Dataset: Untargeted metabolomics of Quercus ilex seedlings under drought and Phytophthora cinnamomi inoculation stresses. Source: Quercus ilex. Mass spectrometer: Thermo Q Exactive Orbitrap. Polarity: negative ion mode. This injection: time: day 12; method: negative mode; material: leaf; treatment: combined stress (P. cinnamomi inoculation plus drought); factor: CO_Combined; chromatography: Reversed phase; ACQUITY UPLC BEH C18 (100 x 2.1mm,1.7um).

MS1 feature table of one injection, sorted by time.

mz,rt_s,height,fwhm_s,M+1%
148.9831,27,8.9e5,1,-
145.0617,28,8.8e6,1,-
154.9281,28,8.6e6,2,-
108.9018,28,5.1e6,1,-
170.9020,28,4.6e6,1,-
92.9279,28,4.3e6,1,-
119.0345,28,4.1e6,2,-
118.0509,28,3.0e6,3,-
229.0229,28,2.8e6,1,-
142.9749,28,1.6e6,2,-
170.9933,28,1.6e6,2,-
143.0347,28,6.4e6,1,-
199.8046,28,6.2e6,1,-
220.0822,28,5.6e6,2,-
160.8420,28,5.0e6,2,-
216.9282,28,3.8e6,1,-
307.0611,28,3.8e6,1,-
247.0587,28,3.1e6,1,-
94.9250,28,2.9e6,1,-
232.9019,28,2.8e6,1,-
216.5372,28,2.0e6,2,-
88.0403,28,1.9e6,2,-
346.8785,28,1.7e6,1,-
325.1250,28,1.6e6,2,-
283.0667,28,1.5e6,2,-
132.9462,28,1.5e6,1,-
312.0931,28,1.2e6,1,-
341.1196,28,1.2e6,2,-
80.9748,28,1.1e6,2,-
71.0137,28,9.0e6,1,-
128.0352,28,8.8e6,2,-
253.0563,28,8.6e6,3,-
337.0540,28,7.8e6,2,-
293.0991,28,6.1e6,2,-
261.0377,28,5.9e6,2,-
217.0209,28,5.2e6,2,-
217.0187,28,4.8e6,2,-
102.0559,28,4.2e6,2,-
243.0275,28,3.8e6,2,-
294.0832,28,3.5e6,2,-
